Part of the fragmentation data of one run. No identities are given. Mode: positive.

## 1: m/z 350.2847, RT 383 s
Mass	Abund
179.1517	11
207.1289	16
292.2036	100
305.3118	56
306.3173	10
315.2057	12
318.1951	12
322.1184	9
332.2643	97
333.2695	60

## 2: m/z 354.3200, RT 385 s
Mass	Abund
95.0910	4
103.0765	47
112.9235	5
115.0952	4
174.8644	5
198.8223	4
243.0917	4
255.2173	4
285.0128	100
333.9957	4

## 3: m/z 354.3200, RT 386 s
Mass	Abund
103.0773	74
175.1331	44
267.0049	100
291.3432	19
295.1385	21
298.2217	26
299.1953	17
309.2476	40
336.2500	84
337.2486	60

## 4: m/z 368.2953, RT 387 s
Mass	Abund
266.2134	20
267.1442	21
305.2542	33
310.2213	20
323.2036	79
327.0015	72
332.2745	36
336.3082	21
350.2368	100
351.2912	97

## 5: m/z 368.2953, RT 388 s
Mass	Abund
296.2832	29
309.0929	16
310.2981	25
319.3945	17
323.2586	100
327.1102	47
332.2786	46
336.3050	27
350.2352	100
351.3114	83

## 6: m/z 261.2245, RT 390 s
Mass	Abund
135.0678	9
149.0938	14
159.1477	5
161.1502	5
163.1686	14
173.1027	7
177.1753	8
187.1364	6
233.2057	7
243.2091	100

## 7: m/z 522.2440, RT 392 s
Mass	Abund
165.0330	5
194.0597	3
331.1341	8
377.0957	18
387.1974	14
395.1060	77
424.1329	8
433.1587	38
451.1693	100
480.1962	28

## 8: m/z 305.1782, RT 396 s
Mass	Abund
187.1136	2
245.1196	6
245.1556	4
260.2033	3
263.1671	2
273.1146	4
287.2021	2
288.1987	100
305.1769	14

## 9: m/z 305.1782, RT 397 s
Mass	Abund
151.0321	18
245.0714	31
249.1250	18
259.0988	14
263.1829	8
269.2241	9
273.1065	21
277.1498	33
287.1262	84
288.1625	100

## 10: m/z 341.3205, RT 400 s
Mass	Abund
95.0865	2
109.1023	2
135.1181	2
205.1972	4
223.2077	5
251.2030	3
269.2137	9
287.2245	21
323.2611	3
341.3197	100

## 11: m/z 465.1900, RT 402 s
Mass	Abund
117.0113	6
321.0321	6
331.1343	97
369.1867	17
377.0957	41
387.1975	67
409.1220	14
433.1589	100
447.1741	6
465.1854	21

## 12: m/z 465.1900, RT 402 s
Mass	Abund
331.1034	4
377.1483	3
387.1992	64
409.1239	20
433.1602	100

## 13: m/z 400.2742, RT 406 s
Mass	Abund
199.0657	9
267.1005	23
299.1572	26
300.1815	28
323.0822	87
337.2434	23
355.1396	63
368.2477	100
382.1766	71
383.2567	28

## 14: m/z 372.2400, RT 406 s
Mass	Abund
151.0275	11
240.1383	13
309.2228	13
323.1469	27
327.2542	42
336.2950	8
340.2666	8
354.2264	100
355.2425	32
356.1317	34

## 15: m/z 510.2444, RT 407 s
Mass	Abund
117.0112	7
321.0319	6
331.1341	97
369.1866	16
377.0954	38
387.1973	66
409.1219	13
433.1586	100
447.1738	5
465.1850	26

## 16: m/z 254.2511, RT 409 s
Mass	Abund
97.1022	11
100.0768	6
114.0925	11
128.1083	8
135.1182	9
142.1241	6
149.1340	9
219.2130	31
237.2238	29
254.2506	100

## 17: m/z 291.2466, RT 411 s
Mass	Abund
136.1324	11
165.1019	10
182.0405	10
189.2175	9
191.1067	8
207.1135	11
235.2265	26
245.2805	17
246.2152	14
273.3075	100

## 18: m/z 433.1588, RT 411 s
Mass	Abund
147.1184	10
163.0174	1
189.1655	2
215.1454	2
223.0542	3
245.0000	17
279.1173	3
321.0319	7
377.0954	13
433.1584	100

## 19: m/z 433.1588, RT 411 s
Mass	Abund
215.1344	11
223.0523	10
227.0204	3
245.0010	12
279.0980	33
321.0410	40
335.1519	8
377.1246	100
387.2500	3
388.2410	7

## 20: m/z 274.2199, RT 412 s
Mass	Abund
138.1707	9
159.1539	4
176.1486	3
215.1505	5
229.2753	3
239.1787	25
242.1653	6
246.2235	22
256.2715	20
257.1891	100

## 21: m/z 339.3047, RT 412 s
Mass	Abund
109.1025	8
146.0614	14
149.1339	39
159.1183	10
167.1446	39
213.1504	49
231.1612	100
239.2034	11
249.1875	19
267.1982	81

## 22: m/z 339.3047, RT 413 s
Mass	Abund
213.1287	15
267.1815	100
276.2672	3
283.1259	3
285.1949	4
294.2264	35
303.3242	4
304.2590	3
321.2277	22
322.2865	8

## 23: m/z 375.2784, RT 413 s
Mass	Abund
233.1566	12
271.1146	9
273.0938	7
311.1476	11
313.1619	84
315.1411	12
329.1589	6
339.1411	90
357.1523	100
357.2927	14

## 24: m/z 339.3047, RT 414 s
Mass	Abund
213.1459	15
267.1656	100
267.8198	7
285.1960	4
293.2203	4
294.2559	30
304.2225	4
307.2390	6
321.2611	23
322.2360	8

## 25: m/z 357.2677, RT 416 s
Mass	Abund
149.1341	14
167.1449	18
195.1401	4
213.1508	45
231.1616	100
249.1880	3
267.1985	36
285.2093	48
339.2569	7
357.2675	10

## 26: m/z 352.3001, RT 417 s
Mass	Abund
97.9333	78
194.1170	95
232.9801	76
245.9587	83
249.9029	97
268.9811	94
304.0942	85
341.9889	100

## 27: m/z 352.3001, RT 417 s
Mass	Abund
269.1148	9
278.1022	12
289.2460	11
294.2526	82
296.3173	18
307.2357	23
317.2842	17
320.2585	30
334.1785	100
335.1334	44

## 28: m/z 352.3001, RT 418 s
Mass	Abund
278.3368	15
289.2130	11
292.1632	12
294.2687	61
296.3031	33
306.2110	16
307.2084	26
320.2086	35
334.2854	100
335.1879	57

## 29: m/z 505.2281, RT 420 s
Mass	Abund
318.0392	23
324.1812	11
417.2985	14
441.2068	16
445.5244	10
469.2402	15
473.2174	11
487.3262	74
488.2605	100
496.7639	9

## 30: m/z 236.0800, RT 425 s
Mass	Abund
95.0864	13
194.0249	20
201.1642	18
201.7745	12
218.1988	20
219.0499	100
219.1766	18

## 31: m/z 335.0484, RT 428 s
Mass	Abund
83.0247	26
161.0379	27
241.0222	21
243.2427	16
263.2457	17
271.2209	20
279.1136	50
303.1338	78
317.2675	100
318.2592	14

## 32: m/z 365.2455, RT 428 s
Mass	Abund
165.1142	4
207.1129	3
208.1329	3
220.1333	21
239.1394	9
250.1440	4
252.1598	10
318.2438	100
334.2388	24
365.2450	29

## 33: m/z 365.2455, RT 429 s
Mass	Abund
220.1114	16
239.1123	12
251.1251	2
252.1248	6
318.2505	100
333.2073	2
334.2307	96
347.3016	3

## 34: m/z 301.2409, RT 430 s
Mass	Abund
95.0864	13
109.1022	14
183.1758	8
240.2346	100
241.1227	6
245.0000	26
255.1761	8
283.1714	8
283.2079	10
284.2038	38

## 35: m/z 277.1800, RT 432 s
Mass	Abund
165.0432	56
179.0888	16
217.1329	14
221.0959	27
231.1576	30
241.2026	26
245.2076	34
249.1894	16
259.1723	100
260.1686	51

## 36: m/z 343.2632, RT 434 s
Mass	Abund
95.0865	28
114.0925	100
133.1029	28
166.1245	58
169.1239	31
186.1506	40
187.1347	30
262.2190	36
277.2192	50
290.2138	27

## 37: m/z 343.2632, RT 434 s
Mass	Abund
164.0121	13
181.0684	100
186.0795	54
194.1217	16
211.0750	8
212.1086	7
290.2401	17
294.2086	66
295.2118	17
325.2249	64

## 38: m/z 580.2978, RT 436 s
Mass	Abund
128.1084	30
129.1116	13
387.1982	10
395.1067	9
433.1602	10
451.1687	100
478.2627	6
480.1956	93
522.2432	29
562.3314	23

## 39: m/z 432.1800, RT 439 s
Mass	Abund
215.2266	10
223.0754	5
244.9764	12
279.0674	36
321.0012	35
369.3091	4
377.0495	100
387.1611	95
414.3664	5
415.2922	7

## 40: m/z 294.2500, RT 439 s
Mass	Abund
147.1186	6
165.1294	3
231.2134	5
241.1980	7
249.2243	5
259.2087	14
277.2195	100
294.2457	44

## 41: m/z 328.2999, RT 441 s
Mass	Abund
177.0121	9
250.8525	50
252.0122	17
252.9420	68
283.2002	23
292.2146	14
293.1897	9
296.1663	10
310.2410	45
311.1478	100

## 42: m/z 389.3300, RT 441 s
Mass	Abund
137.0914	13
149.1325	12
151.1119	10
262.2280	23
263.2032	17
279.2512	12
317.1379	17
327.9436	11
332.1375	44
333.1397	100

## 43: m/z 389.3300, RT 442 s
Mass	Abund
278.2361	8
279.2291	41
296.3009	6
297.2657	26
326.2520	4
333.1891	7
343.3374	25
344.2498	100
371.2281	7
372.1823	3

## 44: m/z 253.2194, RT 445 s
Mass	Abund
95.0867	4
109.1024	5
137.0975	27
165.0927	52
183.1035	6
193.1606	5
197.1192	100
235.1141	9
235.2079	3
253.2196	14

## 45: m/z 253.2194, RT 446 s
Mass	Abund
111.1281	6
137.0855	9
165.0841	12
179.1153	5
193.1464	11
197.1153	100
217.1591	37
221.1250	8
225.2823	7
235.1800	58

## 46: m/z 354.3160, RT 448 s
Mass	Abund
103.0764	100
119.0719	8
141.0601	4
144.0635	4
176.0885	4
178.9948	5
285.0117	25
319.0991	17

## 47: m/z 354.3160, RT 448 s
Mass	Abund
103.0520	100
175.1429	55
267.0030	27
291.2509	15
309.2654	49
318.1858	14
319.1949	30
322.1585	26
336.2772	51
337.1446	87

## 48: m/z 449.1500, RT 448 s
Mass	Abund
170.1198	2
260.9951	15
301.2410	7
337.0271	32
391.1117	4
392.1152	24
393.0872	100
393.1250	38
432.3531	2
449.1463	44

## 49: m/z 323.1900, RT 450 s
Mass	Abund
115.0404	32
235.0986	30
251.1641	32
263.1670	68
267.1258	69
288.1979	44
291.1622	83
295.1926	27
305.2434	45
306.2098	100

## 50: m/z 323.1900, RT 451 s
Mass	Abund
239.1452	14
263.2107	11
267.1853	15
277.0961	7
278.2410	50
287.2034	8
291.1609	32
295.3204	18
305.2318	100
306.1916	62

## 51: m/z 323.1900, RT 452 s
Mass	Abund
239.1816	13
263.1942	12
267.0269	17
277.2686	10
278.2411	55
287.1801	7
291.1676	26
295.1953	13
305.2293	100
306.2606	65

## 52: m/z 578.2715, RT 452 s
Mass	Abund
110.0976	3
128.1083	100
192.0802	2
369.1860	11
522.2084	2
560.2592	8
578.2703	38

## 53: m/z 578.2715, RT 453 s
Mass	Abund
128.0786	18
192.0735	4
369.3040	15
387.2450	5
451.3344	4
520.3664	29
522.1896	86
560.2645	100
561.3317	25
570.0795	4

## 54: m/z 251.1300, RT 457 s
Mass	Abund
149.0448	19
175.0179	12
177.0191	100
195.1245	12
205.0341	39
209.0863	8
215.2251	15
219.1286	47
223.0661	16
233.1758	66

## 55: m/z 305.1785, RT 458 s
Mass	Abund
151.0333	29
233.1701	9
243.2442	10
245.1154	20
249.1526	25
259.1543	23
273.2760	13
277.2337	14
287.1680	100
288.1541	43

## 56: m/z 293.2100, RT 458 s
Mass	Abund
121.1024	4
123.0247	4
127.1132	7
149.0975	7
163.1136	5
247.2082	29
275.2225	54
276.2251	12
293.2126	100

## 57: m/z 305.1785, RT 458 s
Mass	Abund
151.0424	26
243.1950	8
245.1171	18
249.1779	22
259.1920	19
273.2726	8
277.1585	14
286.2764	8
287.2093	100
288.2547	27

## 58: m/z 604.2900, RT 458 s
Mass	Abund
109.1023	17
155.1082	48
172.1350	100
173.1190	22
321.0331	3
377.0953	43
433.1587	44
531.1953	4
587.2590	35
604.2855	6

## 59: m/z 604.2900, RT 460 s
Mass	Abund
155.1464	14
172.0398	61
377.0450	10
428.8017	3
433.1460	56
441.2252	4
515.2012	4
569.4000	3
586.1067	8
587.2642	100

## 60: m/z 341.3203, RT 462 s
Mass	Abund
95.0866	29
135.1181	10
197.1552	12
207.1034	45
223.2073	22
235.0984	43
239.0951	10
267.1270	31
287.2249	17
341.3193	100

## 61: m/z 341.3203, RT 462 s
Mass	Abund
197.1653	35
253.1711	39
267.1207	100
269.2220	52
278.3304	52
285.1300	85
295.3164	31
309.2435	46
323.2593	97
324.2416	21

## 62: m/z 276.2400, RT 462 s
Mass	Abund
121.1024	12
135.1182	17
147.1184	16
149.1339	20
161.1342	34
163.1499	10
175.1498	20
217.1972	12
241.1975	37
259.2083	100

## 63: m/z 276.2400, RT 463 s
Mass	Abund
135.1664	4
149.1720	5
161.1236	8
163.1579	4
175.1458	9
231.2429	3
241.1930	27
248.2026	4
258.2266	15
259.2185	100

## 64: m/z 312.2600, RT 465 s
Mass	Abund
139.1131	21
156.1396	31
169.1240	23
184.1351	21
259.2081	20
276.2070	37
277.2192	100
294.2443	54
295.2310	37
312.2598	48

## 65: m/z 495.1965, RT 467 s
Mass	Abund
165.0329	11
189.0330	4
195.0436	100
245.0962	9
383.0690	3
439.1327	62
495.1955	29

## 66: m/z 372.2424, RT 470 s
Mass	Abund
115.0022	26
309.2856	37
312.2414	33
323.1970	59
326.3314	25
327.1727	64
337.2454	26
354.3108	86
355.2957	82
356.1193	100

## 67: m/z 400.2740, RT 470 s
Mass	Abund
143.0102	9
199.0730	10
212.1269	9
213.0568	66
214.0601	100
214.1819	18
216.1242	8
218.0108	23
221.1193	35
246.8945	9

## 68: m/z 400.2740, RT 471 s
Mass	Abund
267.2048	28
295.2314	17
300.2250	27
313.2980	18
323.2426	100
337.3448	29
355.3735	51
368.1989	100
382.2399	59
383.2752	43

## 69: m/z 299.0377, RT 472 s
Mass	Abund
72.0586	8
100.0685	100
225.9252	24
253.2154	2
263.2120	4
280.2771	5
281.2108	18
282.2639	5

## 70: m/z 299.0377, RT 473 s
Mass	Abund
100.0633	100
225.8970	23
253.2527	2
263.1974	4
264.2744	2
267.1147	2
280.2609	5
281.2094	20
282.2252	5

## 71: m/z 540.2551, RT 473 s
Mass	Abund
165.0326	6
195.0435	66
245.0959	5
383.0691	2
439.1326	85
495.1954	100

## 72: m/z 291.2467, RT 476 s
Mass	Abund
115.0402	26
193.2389	14
199.1911	15
203.1377	59
231.2105	18
235.0487	27
259.0904	100
263.1530	16
273.1808	53
274.1886	34

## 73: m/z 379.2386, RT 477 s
Mass	Abund
236.1281	22
286.1904	16
298.2273	18
316.2398	11
326.2227	11
332.2229	7
343.2300	7
344.2338	100
347.1799	5
362.2451	39

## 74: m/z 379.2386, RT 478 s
Mass	Abund
163.1519	8
219.1681	27
286.2102	4
306.2288	25
323.0646	4
343.2875	15
344.2444	100
347.2112	6
361.2802	41
362.2646	47

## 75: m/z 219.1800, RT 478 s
Mass	Abund
95.0502	6
105.0460	6
141.0020	42
191.0364	1
191.0875	9
191.1443	1
201.1297	1
203.1453	2
219.1767	100

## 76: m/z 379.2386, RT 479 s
Mass	Abund
163.1800	9
219.2305	23
305.0663	4
306.1369	31
332.2890	3
343.1791	15
344.2315	100
347.1879	12
361.2547	29
362.1905	53

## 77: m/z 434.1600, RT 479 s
Mass	Abund
147.1184	7
148.1217	4
223.0542	2
245.0000	15
246.0033	4
321.0316	5
322.0349	3
377.0950	6
378.0986	9
434.1609	100

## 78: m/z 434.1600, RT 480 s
Mass	Abund
223.0660	13
244.9466	25
279.0652	39
280.1530	22
320.9985	46
321.9774	22
377.0857	100
378.0808	78
416.1231	10
417.3500	14

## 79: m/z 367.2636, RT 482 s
Mass	Abund
170.0683	10
290.3282	8
295.2142	6
307.2197	100
308.0919	3
332.2557	5
335.2626	7
339.1864	4
349.2342	19
350.2778	7

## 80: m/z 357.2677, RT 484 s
Mass	Abund
97.1023	15
149.1340	15
151.1135	7
167.1449	17
168.1402	24
196.1350	12
213.1507	48
231.1615	100
267.1984	37
285.2092	50

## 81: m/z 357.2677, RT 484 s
Mass	Abund
196.0619	24
213.1091	5
214.0920	11
267.1428	6
285.1579	100
301.0363	2
303.2003	2
312.2024	5
339.2292	45

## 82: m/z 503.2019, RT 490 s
Mass	Abund
135.0221	3
147.1184	2
313.1233	3
315.0427	18
369.1870	4
391.0750	5
447.1383	100
503.2011	78

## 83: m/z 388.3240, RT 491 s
Mass	Abund
175.0172	8
229.1010	7
230.1046	13
261.2243	15
276.0746	6
278.2501	9
331.1347	26
332.1373	100
371.2354	8
388.3250	14

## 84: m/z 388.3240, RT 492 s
Mass	Abund
278.2343	46
294.2805	3
296.2473	9
325.1885	13
331.1763	4
332.1233	17
341.9983	4
343.2002	100
370.2399	3
371.1644	8

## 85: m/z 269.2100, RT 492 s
Mass	Abund
95.0866	8
121.1026	8
161.1343	7
169.1605	28
179.1451	6
197.1557	78
215.1816	17
233.1925	16
251.2034	100
269.2123	39

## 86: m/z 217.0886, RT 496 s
Mass	Abund
121.1217	22
133.1720	30
135.1243	21
147.1788	70
155.1298	29
161.1741	100
175.0059	35
189.1500	83
199.1072	74
200.1265	39

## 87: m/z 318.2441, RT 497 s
Mass	Abund
183.1082	4
204.2324	3
206.1173	66
207.1173	3
259.3030	3
272.2679	2
283.2156	3
300.2374	20
301.2000	27
318.2408	100

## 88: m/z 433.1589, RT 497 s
Mass	Abund
98.9853	1
147.1184	9
189.1657	2
215.1454	2
223.0542	3
245.0000	17
279.1171	3
321.0319	7
377.0954	12
433.1585	100

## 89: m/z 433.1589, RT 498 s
Mass	Abund
159.0116	3
215.0850	11
222.9774	13
244.9023	16
279.0704	31
320.9682	39
335.2185	8
377.0724	100
415.2137	3
416.3621	5

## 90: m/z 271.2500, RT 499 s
Mass	Abund
218.2023	9
226.2262	5
228.0957	32
229.1036	11
236.2119	6
242.1115	7
253.1625	5
253.2395	7
254.2202	9
271.2484	100

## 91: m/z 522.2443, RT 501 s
Mass	Abund
134.1189	9
170.0577	6
219.1764	13
220.1805	4
303.1693	67
304.1729	12
395.1060	7
451.1694	29
480.1957	13
522.2441	100

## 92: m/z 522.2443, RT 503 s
Mass	Abund
303.1597	98
304.2140	21
464.4722	10
466.0973	12
477.2720	17
480.2833	100
490.1817	20
493.2769	12
504.3480	27
505.2868	32

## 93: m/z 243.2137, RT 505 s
Mass	Abund
131.0401	22
145.0717	33
147.1591	39
159.0736	52
161.1011	41
173.1216	100
187.1296	98
201.1433	44
215.2214	33
225.1367	42

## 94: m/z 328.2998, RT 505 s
Mass	Abund
98.9852	100
116.0538	32
141.8673	17
150.0420	16
170.1193	84
174.9913	20
179.8480	16
226.8201	17
256.1628	21
292.2289	24

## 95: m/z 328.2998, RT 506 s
Mass	Abund
170.1183	41
175.0368	14
251.0164	66
252.0686	26
253.0135	100
268.2076	16
283.2648	37
292.3307	15
310.2303	98
311.2013	65

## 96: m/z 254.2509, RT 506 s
Mass	Abund
97.1023	10
100.0769	6
114.0927	11
128.1084	8
135.1183	9
149.1341	8
163.1499	6
219.2132	30
237.2241	27
254.2508	100

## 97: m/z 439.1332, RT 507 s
Mass	Abund
127.0169	10
179.0487	8
195.0437	15
209.0597	5
227.0493	8
257.0603	4
283.1123	11
313.1232	100
383.0693	5
439.1328	58

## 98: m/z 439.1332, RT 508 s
Mass	Abund
194.9763	9
283.0793	7
313.1013	100
313.9818	4
383.0892	28
393.2366	6
394.1765	4
407.1679	3
420.3145	7
421.3163	25

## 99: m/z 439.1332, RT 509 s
Mass	Abund
195.0336	13
283.1194	10
313.0849	100
314.0584	5
383.0492	30
393.2747	9
394.3514	3
420.2495	6
421.2361	28
422.2088	4

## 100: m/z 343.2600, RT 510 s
Mass	Abund
95.0864	33
101.0607	42
111.0452	43
125.0977	76
128.1083	35
171.1039	44
175.0768	96
203.0722	100
277.2195	76
279.2333	53

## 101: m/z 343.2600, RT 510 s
Mass	Abund
167.1292	14
172.2014	8
225.0820	10
243.0983	22
271.2208	15
280.3524	8
294.2249	100
297.3086	9
325.2073	94
326.1664	18

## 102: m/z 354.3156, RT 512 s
Mass	Abund
103.1175	98
175.1190	52
253.1415	26
267.0891	25
281.2004	34
309.3215	89
322.2450	27
323.2469	71
336.2635	100
337.2735	78

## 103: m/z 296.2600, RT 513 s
Mass	Abund
155.1289	3
233.2336	3
243.1849	4
251.1994	2
261.2168	10
278.2817	16
279.2027	100
279.8427	4

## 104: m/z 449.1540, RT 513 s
Mass	Abund
147.1182	4
163.0536	4
260.9950	20
337.0271	52
392.1155	3
393.0904	100
449.1530	31

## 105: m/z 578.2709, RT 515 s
Mass	Abund
110.0976	4
128.1083	90
146.1191	3
192.0804	2
369.1868	12
520.2281	3
560.2593	15
578.2704	100

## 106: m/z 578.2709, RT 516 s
Mass	Abund
128.1044	7
369.1984	16
451.2134	4
515.3917	4
518.4399	3
520.3091	20
522.1836	9
558.1880	3
560.3182	100
561.3450	18

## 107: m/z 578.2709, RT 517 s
Mass	Abund
128.1230	7
340.0184	6
369.2452	12
515.3837	12
520.2943	20
522.3050	10
546.3837	5
560.3130	100
561.3969	28
569.4088	6

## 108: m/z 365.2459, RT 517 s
Mass	Abund
221.1285	14
225.1234	35
234.1489	44
236.1281	10
239.1392	88
248.1646	12
253.1548	13
318.2436	100
334.2386	23
365.2414	36

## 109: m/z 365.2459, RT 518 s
Mass	Abund
225.0843	53
234.1159	40
239.0853	100
248.1892	10
253.1244	19
318.2073	77
333.1919	3
334.2234	83
335.0201	4
347.1689	20

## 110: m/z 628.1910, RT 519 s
Mass	Abund
423.0048	12
499.0383	3
555.1006	52
611.1635	100

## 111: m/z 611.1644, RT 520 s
Mass	Abund
147.1183	9
163.0171	3
189.1656	2
239.0492	4
295.1127	4
392.9940	4
423.0048	67
499.0368	6
555.1006	63
611.1633	100

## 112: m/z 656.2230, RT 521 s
Mass	Abund
571.4191	5
598.7306	8
599.3500	17
600.3589	4
611.2676	100
612.1754	6
618.2786	3
637.5725	7
638.4722	10
639.4987	5

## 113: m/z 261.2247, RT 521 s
Mass	Abund
135.1175	8
147.0664	5
149.1332	14
161.1088	6
163.1173	14
173.1853	7
177.1066	8
187.1717	5
233.2672	6
243.1888	100

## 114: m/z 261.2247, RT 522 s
Mass	Abund
135.1196	8
147.1941	5
149.1038	12
159.1239	4
161.0993	6
163.1343	18
173.1418	8
177.1271	9
187.1432	5
243.2291	100

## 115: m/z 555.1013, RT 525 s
Mass	Abund
91.0554	5
163.0175	4
239.0497	16
260.9955	3
295.1129	3
423.0054	28
469.0273	3
499.0380	14
525.0903	5
555.1011	100

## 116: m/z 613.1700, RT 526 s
Mass	Abund
147.1179	5
163.0179	2
239.0494	2
423.0045	14
424.0077	22
425.0096	35
501.0405	3
556.1030	11
557.1058	51
613.1694	100

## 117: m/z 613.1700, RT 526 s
Mass	Abund
555.3038	20
556.2302	100
557.1180	91
557.8432	5

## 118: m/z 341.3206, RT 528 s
Mass	Abund
109.1022	22
260.9952	100
287.2244	29
323.2043	40
341.3198	90

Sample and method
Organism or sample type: Mus musculus
Acquired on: LTQ Orbitrap Velos
Preparation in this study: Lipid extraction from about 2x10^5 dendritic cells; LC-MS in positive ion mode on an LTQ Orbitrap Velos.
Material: dendritic cells
Method: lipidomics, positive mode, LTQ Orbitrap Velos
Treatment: untreated
Time: 0 h
Dataset: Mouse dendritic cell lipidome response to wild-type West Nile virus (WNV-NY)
